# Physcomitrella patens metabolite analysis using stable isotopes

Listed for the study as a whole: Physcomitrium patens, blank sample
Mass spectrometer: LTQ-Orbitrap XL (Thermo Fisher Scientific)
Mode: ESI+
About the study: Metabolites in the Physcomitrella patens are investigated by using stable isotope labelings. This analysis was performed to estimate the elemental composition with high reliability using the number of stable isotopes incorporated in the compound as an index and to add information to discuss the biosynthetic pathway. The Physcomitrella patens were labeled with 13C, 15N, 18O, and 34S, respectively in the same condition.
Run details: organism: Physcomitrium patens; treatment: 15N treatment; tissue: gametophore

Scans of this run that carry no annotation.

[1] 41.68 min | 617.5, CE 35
337.4 (6%)
491.5 (5%)
505.5 (6%)
519.5 (7%)
525.6 (21%)
533.5 (8%)
543.4 (17%)
547.5 (5%)
561.6 (5%)
599.5 (100%)

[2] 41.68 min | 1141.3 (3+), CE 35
763.6 (29%)
807.3 (100%)
836.7 (44%)
943.2 (34%)
999.9 (28%)
1000.7 (29%)
1036.6 (31%)
1093.1 (26%)
1808.5 (25%)
1809.5 (28%)

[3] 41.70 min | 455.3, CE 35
283.4 (2%)
313.3 (62%)
314.3 (8%)
393.2 (4%)
436.5 (24%)
437.2 (100%)
438.2 (10%)

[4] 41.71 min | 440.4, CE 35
283.3 (21%)
300.3 (11%)
340.3 (100%)
384.3 (5%)

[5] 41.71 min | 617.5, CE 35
335.2 (5%)
337.3 (6%)
339.4 (7%)
505.4 (6%)
519.4 (9%)
525.5 (20%)
533.5 (8%)
543.5 (16%)
561.5 (5%)
599.5 (100%)

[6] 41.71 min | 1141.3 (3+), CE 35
763.6 (43%)
807.0 (55%)
807.6 (100%)
835.9 (34%)
836.6 (64%)
999.9 (38%)
1000.7 (34%)
1093.5 (52%)
1651.4 (40%)
1751.5 (41%)

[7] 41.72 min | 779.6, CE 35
481.1 (7%)
617.5 (100%)
638.2 (6%)
688.3 (7%)
701.6 (8%)
707.5 (14%)
725.4 (10%)
743.4 (23%)
760.7 (5%)
761.4 (57%)

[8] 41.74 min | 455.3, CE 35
283.3 (2%)
313.3 (59%)
314.4 (7%)
393.1 (4%)
436.5 (23%)
437.2 (100%)
438.2 (7%)

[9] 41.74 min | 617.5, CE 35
337.4 (7%)
339.3 (5%)
505.4 (6%)
519.4 (7%)
525.5 (18%)
533.4 (8%)
543.6 (16%)
561.6 (5%)
581.6 (6%)
599.5 (100%)

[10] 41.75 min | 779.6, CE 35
337.2 (6%)
445.3 (4%)
463.4 (5%)
481.0 (4%)
608.8 (3%)
615.5 (5%)
617.6 (100%)
725.5 (14%)
743.5 (24%)
761.4 (61%)

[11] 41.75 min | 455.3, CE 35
284.5 (2%)
313.5 (11%)
314.3 (50%)
393.4 (1%)
394.2 (4%)
438.1 (100%)

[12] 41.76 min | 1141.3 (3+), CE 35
762.8 (40%)
806.3 (34%)
807.2 (100%)
835.8 (39%)
943.3 (38%)
999.9 (46%)
1035.8 (48%)
1186.3 (26%)
1751.6 (31%)
1809.0 (28%)

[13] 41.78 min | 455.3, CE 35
283.4 (1%)
313.3 (68%)
314.4 (10%)
393.0 (5%)
436.5 (22%)
437.2 (100%)
438.2 (12%)

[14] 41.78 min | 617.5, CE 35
337.4 (6%)
339.4 (5%)
491.4 (5%)
505.5 (6%)
519.5 (7%)
525.5 (20%)
533.4 (8%)
543.4 (16%)
561.5 (4%)
599.5 (100%)

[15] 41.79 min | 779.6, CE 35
337.2 (9%)
463.4 (5%)
481.5 (5%)
599.5 (7%)
617.6 (100%)
650.5 (6%)
725.5 (10%)
743.6 (12%)
760.6 (13%)
761.4 (62%)

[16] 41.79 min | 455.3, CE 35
284.4 (1%)
313.3 (8%)
314.4 (56%)
393.6 (1%)
394.2 (3%)
411.0 (1%)
437.7 (15%)
438.3 (100%)

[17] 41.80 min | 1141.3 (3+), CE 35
762.8 (25%)
763.6 (28%)
807.2 (100%)
836.6 (41%)
943.3 (39%)
1000.7 (24%)
1036.0 (26%)
1036.6 (25%)
1351.1 (25%)
1751.5 (33%)

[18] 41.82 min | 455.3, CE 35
283.3 (1%)
313.3 (54%)
314.3 (7%)
393.1 (4%)
437.1 (100%)
438.2 (11%)

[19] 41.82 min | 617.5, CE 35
337.3 (7%)
339.3 (6%)
491.4 (4%)
505.5 (7%)
519.4 (8%)
525.5 (19%)
533.5 (7%)
543.5 (18%)
561.5 (5%)
599.5 (100%)

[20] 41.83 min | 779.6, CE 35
407.1 (6%)
465.4 (6%)
481.3 (8%)
616.8 (8%)
617.6 (100%)
707.3 (9%)
725.5 (23%)
743.6 (33%)
760.8 (7%)
761.4 (68%)

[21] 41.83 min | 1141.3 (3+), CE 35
763.7 (49%)
806.8 (72%)
807.6 (100%)
835.9 (49%)
836.6 (56%)
943.2 (60%)
1000.3 (68%)
1036.7 (42%)
1093.6 (48%)
1651.4 (38%)

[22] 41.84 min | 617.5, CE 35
519.4 (9%)
520.4 (7%)
525.5 (18%)
526.5 (19%)
533.4 (9%)
534.5 (7%)
543.6 (17%)
544.5 (17%)
599.5 (68%)
600.5 (100%)

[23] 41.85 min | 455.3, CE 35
283.3 (1%)
313.3 (52%)
314.4 (6%)
393.2 (4%)
436.1 (8%)
437.1 (100%)
438.2 (10%)

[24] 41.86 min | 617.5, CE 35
337.4 (5%)
339.4 (6%)
491.4 (5%)
505.5 (7%)
519.5 (8%)
525.6 (17%)
533.4 (6%)
543.5 (14%)
561.5 (6%)
599.5 (100%)

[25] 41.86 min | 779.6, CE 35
407.3 (6%)
481.3 (6%)
499.5 (7%)
599.8 (5%)
617.6 (100%)
638.7 (5%)
707.5 (6%)
725.6 (8%)
743.3 (14%)
761.2 (57%)

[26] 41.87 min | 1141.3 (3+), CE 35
763.4 (71%)
806.8 (97%)
807.7 (100%)
835.9 (48%)
836.6 (50%)
886.3 (44%)
1000.6 (43%)
1036.3 (72%)
1651.4 (44%)
1809.5 (48%)

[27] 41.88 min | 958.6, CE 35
337.3 (11%)
478.0 (7%)
599.4 (46%)
617.5 (100%)
661.5 (10%)
743.6 (8%)
795.0 (14%)
876.0 (10%)
877.0 (15%)
940.4 (15%)

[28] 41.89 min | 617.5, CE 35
337.2 (7%)
339.3 (8%)
505.4 (7%)
519.4 (10%)
525.4 (19%)
533.4 (8%)
543.5 (16%)
544.5 (6%)
599.5 (100%)
600.5 (31%)

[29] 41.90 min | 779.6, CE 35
407.1 (7%)
463.6 (4%)
499.3 (7%)
599.3 (4%)
615.7 (4%)
617.4 (100%)
701.2 (6%)
725.5 (11%)
743.3 (19%)
761.3 (70%)

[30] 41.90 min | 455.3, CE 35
283.4 (1%)
313.3 (46%)
393.1 (3%)
437.1 (100%)

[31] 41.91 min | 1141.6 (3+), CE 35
762.9 (22%)
806.4 (33%)
807.4 (100%)
836.2 (56%)
943.2 (35%)
999.5 (22%)
1000.2 (28%)
1093.0 (38%)
1423.3 (24%)
1809.5 (24%)

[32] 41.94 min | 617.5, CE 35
335.4 (5%)
337.3 (10%)
339.4 (8%)
519.4 (8%)
525.5 (15%)
526.5 (7%)
533.5 (7%)
543.5 (14%)
599.4 (100%)
600.5 (31%)

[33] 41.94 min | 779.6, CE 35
337.3 (4%)
407.3 (5%)
481.3 (7%)
615.9 (7%)
617.5 (100%)
645.2 (4%)
698.5 (7%)
725.5 (9%)
743.4 (21%)
761.2 (59%)

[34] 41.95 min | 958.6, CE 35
481.3 (7%)
599.5 (37%)
617.4 (100%)
660.6 (7%)
661.2 (7%)
793.4 (9%)
796.7 (11%)
877.3 (33%)
940.0 (8%)
940.7 (10%)

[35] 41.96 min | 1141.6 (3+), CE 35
763.2 (48%)
806.8 (100%)
807.6 (55%)
835.8 (50%)
942.9 (49%)
1000.3 (48%)
1035.6 (52%)
1036.5 (32%)
1093.3 (46%)
1809.5 (40%)

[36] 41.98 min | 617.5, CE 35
337.4 (8%)
339.3 (7%)
507.5 (6%)
519.4 (8%)
525.4 (21%)
533.5 (6%)
543.5 (16%)
544.5 (6%)
599.4 (100%)
600.6 (34%)

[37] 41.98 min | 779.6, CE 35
445.4 (5%)
480.8 (5%)
533.4 (6%)
617.5 (100%)
681.4 (4%)
707.6 (8%)
725.3 (14%)
743.4 (21%)
760.6 (5%)
761.4 (51%)

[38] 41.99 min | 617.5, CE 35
505.4 (9%)
519.4 (11%)
525.5 (18%)
526.5 (23%)
533.4 (12%)
534.5 (11%)
543.5 (17%)
544.5 (17%)
599.6 (81%)
600.5 (100%)

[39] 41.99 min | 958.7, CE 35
337.6 (16%)
487.5 (9%)
599.4 (49%)
617.4 (100%)
618.3 (13%)
633.3 (10%)
761.5 (18%)
876.5 (41%)
877.2 (23%)
940.4 (18%)

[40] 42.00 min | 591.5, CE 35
261.2 (14%)
313.3 (50%)
317.3 (11%)
335.3 (39%)
498.5 (7%)
499.4 (10%)
516.6 (4%)
517.5 (4%)
572.7 (35%)
573.5 (100%)

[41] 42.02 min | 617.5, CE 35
337.3 (6%)
339.3 (7%)
505.5 (5%)
519.4 (9%)
525.5 (17%)
526.5 (6%)
533.4 (7%)
543.4 (15%)
599.4 (100%)
600.5 (28%)

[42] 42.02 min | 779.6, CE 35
407.3 (6%)
463.4 (6%)
481.5 (8%)
616.2 (6%)
617.5 (100%)
707.6 (7%)
725.6 (13%)
743.4 (22%)
760.7 (14%)
761.3 (64%)

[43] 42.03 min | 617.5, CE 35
506.4 (9%)
519.5 (9%)
520.6 (9%)
525.5 (15%)
526.6 (22%)
534.4 (8%)
543.5 (13%)
544.5 (19%)
599.6 (83%)
600.6 (100%)

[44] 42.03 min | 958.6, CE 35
337.2 (12%)
553.1 (7%)
589.5 (8%)
593.8 (6%)
599.7 (8%)
617.5 (100%)
876.1 (18%)
877.0 (18%)
940.3 (7%)
940.9 (10%)

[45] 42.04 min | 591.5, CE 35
243.4 (4%)
261.2 (14%)
313.3 (52%)
317.3 (11%)
335.3 (38%)
498.5 (8%)
499.5 (10%)
517.5 (3%)
572.6 (31%)
573.5 (100%)

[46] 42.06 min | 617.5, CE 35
337.3 (12%)
339.4 (7%)
505.3 (8%)
519.4 (8%)
525.5 (18%)
533.4 (9%)
543.5 (17%)
598.9 (12%)
599.6 (100%)
600.6 (30%)

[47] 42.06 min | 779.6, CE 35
443.3 (7%)
481.3 (9%)
617.0 (21%)
617.7 (100%)
629.7 (5%)
707.5 (6%)
725.4 (9%)
743.6 (25%)
760.6 (11%)
761.4 (81%)

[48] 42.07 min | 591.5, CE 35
243.3 (6%)
261.2 (14%)
313.3 (53%)
317.3 (14%)
335.3 (41%)
498.5 (8%)
499.5 (11%)
517.5 (4%)
572.7 (33%)
573.5 (100%)

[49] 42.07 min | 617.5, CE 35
506.4 (6%)
520.5 (8%)
525.4 (8%)
526.5 (22%)
534.5 (10%)
543.7 (9%)
544.5 (15%)
562.6 (6%)
599.6 (34%)
600.5 (100%)

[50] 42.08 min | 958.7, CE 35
337.4 (9%)
599.5 (15%)
617.6 (100%)
661.2 (17%)
795.4 (11%)
837.6 (7%)
876.1 (17%)
876.8 (22%)
877.4 (14%)
940.1 (11%)

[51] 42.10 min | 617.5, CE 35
337.4 (9%)
339.3 (8%)
505.5 (8%)
519.4 (7%)
525.5 (20%)
526.5 (9%)
543.5 (17%)
544.5 (8%)
599.5 (100%)
600.5 (31%)

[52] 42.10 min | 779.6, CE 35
371.5 (4%)
407.3 (5%)
481.5 (9%)
607.5 (4%)
617.4 (100%)
623.4 (4%)
725.4 (7%)
743.5 (25%)
761.2 (58%)
761.8 (5%)

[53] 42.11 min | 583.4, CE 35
209.1 (3%)
221.3 (10%)
364.3 (3%)
377.2 (4%)
399.4 (3%)
425.4 (7%)
477.4 (5%)
491.4 (100%)
547.5 (3%)
565.4 (24%)

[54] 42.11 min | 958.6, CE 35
499.2 (8%)
505.3 (8%)
570.1 (7%)
599.5 (28%)
617.6 (100%)
761.1 (13%)
875.4 (10%)
877.1 (23%)
913.5 (6%)
940.0 (16%)

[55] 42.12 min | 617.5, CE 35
505.4 (7%)
519.5 (6%)
520.6 (6%)
525.5 (11%)
526.5 (22%)
534.6 (8%)
543.5 (9%)
544.5 (18%)
599.5 (47%)
600.5 (100%)

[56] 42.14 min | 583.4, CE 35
209.3 (3%)
221.1 (16%)
364.3 (4%)
377.3 (4%)
425.3 (10%)
477.4 (5%)
491.4 (100%)
492.4 (23%)
565.4 (16%)
566.5 (6%)

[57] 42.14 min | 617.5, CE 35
337.3 (7%)
339.3 (6%)
505.4 (7%)
519.4 (8%)
525.5 (18%)
533.4 (7%)
543.5 (16%)
561.6 (5%)
581.5 (5%)
599.5 (100%)

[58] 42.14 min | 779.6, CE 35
446.9 (5%)
463.5 (6%)
499.4 (10%)
615.6 (5%)
616.6 (12%)
617.6 (100%)
707.5 (5%)
725.4 (9%)
743.3 (21%)
761.4 (68%)

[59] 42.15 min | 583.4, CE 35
221.2 (13%)
222.2 (6%)
378.4 (6%)
425.3 (6%)
426.4 (12%)
478.4 (5%)
491.5 (34%)
492.5 (100%)
548.5 (5%)
566.5 (27%)

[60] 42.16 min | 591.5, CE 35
243.3 (4%)
261.3 (10%)
313.3 (45%)
317.3 (10%)
335.3 (32%)
498.4 (5%)
499.5 (9%)
506.4 (2%)
517.5 (3%)
573.4 (100%)

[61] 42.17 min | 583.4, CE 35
221.2 (15%)
377.2 (6%)
385.3 (4%)
399.3 (5%)
425.4 (12%)
477.4 (4%)
491.4 (100%)
492.4 (27%)
565.4 (13%)
566.4 (6%)

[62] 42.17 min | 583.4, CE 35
221.2 (11%)
222.2 (5%)
377.2 (4%)
426.4 (10%)
478.4 (4%)
491.3 (34%)
492.4 (100%)
548.4 (4%)
565.4 (10%)
566.4 (26%)

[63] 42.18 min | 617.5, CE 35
337.3 (8%)
339.4 (6%)
505.4 (6%)
519.4 (9%)
525.6 (20%)
533.5 (6%)
543.4 (15%)
561.5 (5%)
581.5 (5%)
599.5 (100%)

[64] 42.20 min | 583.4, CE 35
221.1 (16%)
377.3 (4%)
385.3 (4%)
399.3 (4%)
425.3 (11%)
477.5 (4%)
491.4 (100%)
492.5 (19%)
565.4 (14%)
566.4 (5%)

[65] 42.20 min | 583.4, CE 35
221.1 (12%)
222.2 (7%)
425.4 (6%)
426.4 (10%)
478.4 (6%)
491.5 (41%)
492.4 (100%)
548.5 (6%)
565.6 (8%)
566.5 (27%)

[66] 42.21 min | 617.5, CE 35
337.3 (5%)
339.4 (4%)
491.5 (5%)
505.5 (6%)
519.5 (7%)
525.5 (17%)
533.5 (5%)
543.5 (16%)
561.5 (5%)
599.5 (100%)

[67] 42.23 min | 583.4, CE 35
221.2 (16%)
364.4 (4%)
377.3 (5%)
399.3 (4%)
425.3 (11%)
477.4 (5%)
491.4 (100%)
492.5 (20%)
565.4 (14%)
566.5 (7%)

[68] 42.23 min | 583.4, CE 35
221.2 (11%)
222.2 (7%)
378.3 (6%)
386.4 (5%)
426.4 (11%)
478.5 (5%)
491.4 (30%)
492.4 (100%)
565.7 (9%)
566.5 (25%)

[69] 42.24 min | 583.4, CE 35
221.2 (13%)
222.2 (13%)
426.4 (7%)
427.5 (10%)
491.7 (9%)
492.6 (56%)
493.4 (100%)
549.4 (6%)
566.8 (7%)
567.5 (29%)

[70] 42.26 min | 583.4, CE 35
221.3 (15%)
375.4 (3%)
385.3 (4%)
399.4 (4%)
425.3 (14%)
477.4 (4%)
491.4 (100%)
492.4 (26%)
565.4 (13%)
566.5 (6%)

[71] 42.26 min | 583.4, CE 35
221.1 (17%)
222.2 (6%)
377.4 (8%)
425.4 (9%)
426.4 (10%)
478.4 (7%)
491.4 (45%)
492.4 (100%)
565.4 (14%)
566.5 (29%)

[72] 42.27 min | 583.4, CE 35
221.2 (12%)
222.2 (14%)
378.5 (10%)
426.5 (10%)
427.4 (11%)
492.6 (60%)
493.4 (100%)
549.5 (10%)
566.9 (12%)
567.5 (52%)

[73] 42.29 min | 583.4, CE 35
221.1 (12%)
364.4 (4%)
375.3 (4%)
377.2 (4%)
385.3 (4%)
425.4 (10%)
491.4 (100%)
492.4 (26%)
565.4 (15%)
566.4 (5%)

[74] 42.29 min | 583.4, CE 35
221.1 (15%)
222.2 (5%)
425.5 (5%)
426.5 (9%)
478.3 (5%)
491.4 (28%)
492.4 (100%)
548.3 (6%)
565.7 (9%)
566.5 (25%)

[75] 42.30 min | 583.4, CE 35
221.2 (17%)
222.2 (11%)
378.5 (9%)
426.5 (9%)
427.4 (12%)
479.4 (12%)
491.6 (10%)
492.6 (77%)
493.4 (100%)
567.4 (66%)

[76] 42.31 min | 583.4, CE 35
221.1 (16%)
364.4 (3%)
375.3 (3%)
377.3 (5%)
425.3 (9%)
477.4 (6%)
491.4 (100%)
492.4 (20%)
565.5 (15%)
566.5 (6%)

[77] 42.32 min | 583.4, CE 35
221.2 (15%)
377.4 (7%)
378.3 (8%)
425.3 (8%)
426.4 (11%)
478.4 (7%)
491.6 (65%)
492.5 (100%)
565.6 (17%)
566.5 (30%)

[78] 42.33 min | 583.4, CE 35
221.1 (9%)
222.2 (9%)
379.3 (6%)
426.3 (7%)
427.4 (12%)
491.5 (9%)
492.4 (40%)
493.4 (100%)
549.4 (7%)
567.5 (32%)

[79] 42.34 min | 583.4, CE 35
221.1 (16%)
364.3 (4%)
375.3 (4%)
399.3 (4%)
425.4 (10%)
477.4 (5%)
491.4 (100%)
492.4 (19%)
565.4 (14%)
566.4 (6%)

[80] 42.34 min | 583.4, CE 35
221.1 (16%)
222.2 (6%)
377.3 (7%)
378.3 (6%)
425.4 (7%)
426.4 (10%)
491.3 (40%)
492.4 (100%)
565.4 (16%)
566.4 (33%)

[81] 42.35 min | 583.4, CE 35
221.1 (11%)
222.2 (8%)
426.3 (7%)
427.4 (8%)
479.3 (7%)
491.6 (8%)
492.4 (37%)
493.4 (100%)
549.4 (7%)
567.4 (36%)

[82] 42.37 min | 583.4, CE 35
221.1 (17%)
377.3 (4%)
399.3 (4%)
425.3 (11%)
426.4 (3%)
477.4 (5%)
491.3 (100%)
492.4 (23%)
565.4 (14%)
566.4 (7%)

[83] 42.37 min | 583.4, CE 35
209.2 (4%)
221.1 (9%)
222.2 (5%)
378.3 (4%)
426.4 (11%)
478.4 (6%)
491.4 (29%)
492.4 (100%)
565.5 (6%)
566.4 (24%)

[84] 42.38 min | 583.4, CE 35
221.1 (10%)
222.2 (18%)
426.4 (7%)
427.4 (10%)
479.5 (9%)
491.7 (9%)
492.6 (67%)
493.5 (100%)
549.4 (7%)
567.5 (44%)

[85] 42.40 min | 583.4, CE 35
221.1 (15%)
375.3 (4%)
377.3 (5%)
385.4 (4%)
425.4 (11%)
477.4 (4%)
491.4 (100%)
492.5 (22%)
565.4 (16%)
566.5 (5%)

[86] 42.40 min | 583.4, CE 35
221.2 (14%)
378.3 (7%)
425.3 (6%)
426.4 (10%)
478.3 (7%)
491.4 (46%)
492.4 (100%)
548.4 (6%)
565.4 (14%)
566.5 (34%)

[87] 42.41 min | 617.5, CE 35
337.4 (6%)
339.3 (6%)
505.4 (7%)
519.5 (9%)
525.5 (18%)
533.5 (7%)
543.5 (16%)
561.5 (5%)
581.5 (5%)
599.4 (100%)

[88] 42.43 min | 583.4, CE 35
221.2 (15%)
364.3 (3%)
375.3 (3%)
377.3 (4%)
425.3 (12%)
477.4 (5%)
491.4 (100%)
492.4 (19%)
565.4 (15%)
566.4 (6%)

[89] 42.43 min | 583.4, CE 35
221.1 (13%)
222.1 (7%)
378.4 (4%)
425.4 (4%)
426.3 (9%)
478.3 (5%)
491.4 (31%)
492.4 (100%)
565.9 (14%)
566.5 (21%)

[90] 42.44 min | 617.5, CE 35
335.3 (4%)
337.4 (5%)
505.4 (6%)
507.5 (6%)
519.5 (8%)
525.5 (23%)
533.4 (7%)
543.4 (16%)
581.5 (4%)
599.5 (100%)

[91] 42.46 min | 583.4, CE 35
221.1 (15%)
364.3 (4%)
377.3 (5%)
399.2 (4%)
425.4 (12%)
477.3 (5%)
491.4 (100%)
492.5 (22%)
565.3 (16%)
566.4 (7%)

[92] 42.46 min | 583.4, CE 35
221.1 (20%)
222.2 (8%)
377.3 (8%)
378.2 (7%)
426.3 (9%)
478.3 (7%)
491.4 (57%)
492.4 (100%)
565.4 (24%)
566.5 (41%)

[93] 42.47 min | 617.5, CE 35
337.4 (7%)
339.3 (5%)
491.4 (5%)
505.5 (8%)
519.4 (8%)
525.6 (17%)
533.5 (7%)
543.4 (16%)
581.4 (5%)
599.4 (100%)

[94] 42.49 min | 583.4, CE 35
221.1 (16%)
247.2 (3%)
377.4 (4%)
399.2 (3%)
425.4 (9%)
477.4 (3%)
491.3 (100%)
492.4 (19%)
565.3 (13%)
566.4 (6%)

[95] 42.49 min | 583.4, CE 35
221.2 (13%)
222.1 (7%)
377.3 (5%)
425.5 (8%)
426.5 (10%)
478.4 (5%)
491.3 (36%)
492.4 (100%)
565.4 (10%)
566.4 (25%)

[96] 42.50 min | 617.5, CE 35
337.3 (7%)
339.4 (6%)
505.5 (7%)
507.5 (5%)
519.4 (9%)
525.5 (21%)
533.5 (7%)
543.4 (15%)
561.5 (4%)
599.5 (100%)

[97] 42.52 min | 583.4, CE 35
209.2 (3%)
221.1 (19%)
377.3 (5%)
399.4 (5%)
425.3 (11%)
477.4 (5%)
491.4 (100%)
492.4 (23%)
565.4 (16%)
566.5 (7%)

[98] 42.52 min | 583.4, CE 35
221.1 (13%)
222.3 (5%)
365.3 (4%)
378.4 (4%)
425.3 (7%)
426.3 (8%)
491.4 (38%)
492.3 (100%)
565.4 (10%)
566.4 (26%)

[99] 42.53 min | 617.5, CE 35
337.4 (7%)
339.4 (5%)
505.4 (7%)
507.6 (4%)
519.4 (7%)
525.5 (19%)
533.5 (7%)
543.4 (15%)
581.5 (5%)
599.5 (100%)

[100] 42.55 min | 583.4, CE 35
221.2 (15%)
375.4 (3%)
385.3 (3%)
399.4 (3%)
425.3 (10%)
477.4 (5%)
491.3 (100%)
492.4 (22%)
565.5 (12%)
566.4 (7%)

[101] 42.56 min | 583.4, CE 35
221.2 (15%)
222.1 (6%)
425.3 (7%)
426.3 (13%)
478.4 (8%)
491.6 (52%)
492.5 (100%)
548.5 (6%)
565.7 (12%)
566.5 (31%)

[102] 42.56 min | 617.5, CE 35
337.4 (5%)
339.3 (4%)
491.5 (4%)
505.4 (6%)
519.5 (9%)
525.6 (20%)
533.4 (8%)
543.5 (17%)
561.6 (5%)
599.4 (100%)

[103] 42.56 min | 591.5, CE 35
243.4 (4%)
261.3 (17%)
313.3 (56%)
317.3 (15%)
335.3 (45%)
498.5 (5%)
499.4 (8%)
517.5 (4%)
572.6 (24%)
573.4 (100%)

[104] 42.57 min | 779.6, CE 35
481.4 (13%)
499.3 (5%)
617.0 (41%)
617.7 (100%)
637.5 (5%)
683.6 (6%)
707.4 (16%)
725.4 (8%)
743.4 (24%)
761.3 (71%)

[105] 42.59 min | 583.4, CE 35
221.1 (16%)
364.3 (4%)
375.4 (4%)
377.4 (5%)
425.3 (10%)
477.4 (5%)
491.4 (100%)
492.4 (22%)
565.4 (19%)
566.5 (6%)

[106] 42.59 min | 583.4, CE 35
221.1 (12%)
222.2 (6%)
376.3 (4%)
425.3 (6%)
426.4 (11%)
478.5 (5%)
491.5 (34%)
492.5 (100%)
548.2 (6%)
566.4 (24%)

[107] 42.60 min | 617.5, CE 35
337.4 (6%)
339.4 (5%)
491.4 (5%)
505.4 (8%)
519.4 (8%)
525.6 (20%)
533.5 (8%)
543.5 (18%)
581.6 (6%)
599.5 (100%)

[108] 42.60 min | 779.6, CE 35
337.3 (5%)
434.7 (5%)
445.4 (4%)
463.3 (4%)
481.5 (8%)
617.0 (17%)
617.7 (100%)
725.5 (17%)
743.5 (23%)
761.2 (63%)

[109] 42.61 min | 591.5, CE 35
243.3 (6%)
261.3 (21%)
313.3 (68%)
317.4 (14%)
335.3 (48%)
498.7 (7%)
499.5 (10%)
517.5 (4%)
572.9 (49%)
573.5 (100%)

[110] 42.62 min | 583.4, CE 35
221.2 (15%)
364.3 (5%)
377.1 (5%)
399.3 (4%)
425.3 (10%)
477.4 (5%)
491.4 (100%)
492.4 (19%)
565.4 (16%)
566.5 (6%)

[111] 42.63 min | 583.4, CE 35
221.1 (12%)
222.2 (5%)
378.4 (5%)
425.3 (5%)
426.4 (10%)
478.4 (5%)
491.5 (44%)
492.4 (100%)
565.5 (10%)
566.5 (31%)

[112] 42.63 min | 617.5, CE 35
337.3 (6%)
339.3 (5%)
491.4 (4%)
505.4 (6%)
519.5 (8%)
525.5 (20%)
533.5 (7%)
543.6 (17%)
581.4 (4%)
599.5 (100%)

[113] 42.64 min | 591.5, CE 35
243.3 (5%)
261.2 (19%)
279.4 (3%)
313.3 (60%)
317.4 (16%)
335.3 (48%)
498.5 (5%)
499.5 (9%)
572.7 (26%)
573.5 (100%)

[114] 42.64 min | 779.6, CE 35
337.5 (9%)
499.2 (6%)
609.4 (8%)
616.9 (26%)
617.6 (100%)
634.0 (9%)
707.5 (7%)
725.5 (6%)
743.4 (24%)
761.3 (76%)

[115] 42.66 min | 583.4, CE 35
221.2 (16%)
375.3 (3%)
377.3 (6%)
399.3 (4%)
425.3 (11%)
477.4 (6%)
491.4 (100%)
492.4 (21%)
565.4 (18%)
566.5 (7%)

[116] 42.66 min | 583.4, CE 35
221.1 (14%)
222.2 (7%)
378.3 (6%)
425.3 (7%)
426.3 (10%)
478.5 (6%)
491.4 (45%)
492.4 (100%)
565.4 (11%)
566.4 (34%)

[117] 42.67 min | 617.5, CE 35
335.3 (5%)
337.4 (6%)
339.2 (6%)
505.4 (6%)
519.5 (10%)
525.4 (20%)
533.5 (7%)
543.4 (15%)
561.4 (4%)
599.4 (100%)

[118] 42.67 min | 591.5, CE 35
243.3 (7%)
261.3 (18%)
313.3 (66%)
317.4 (14%)
335.3 (51%)
481.5 (4%)
499.4 (8%)
517.5 (4%)
572.9 (30%)
573.6 (100%)
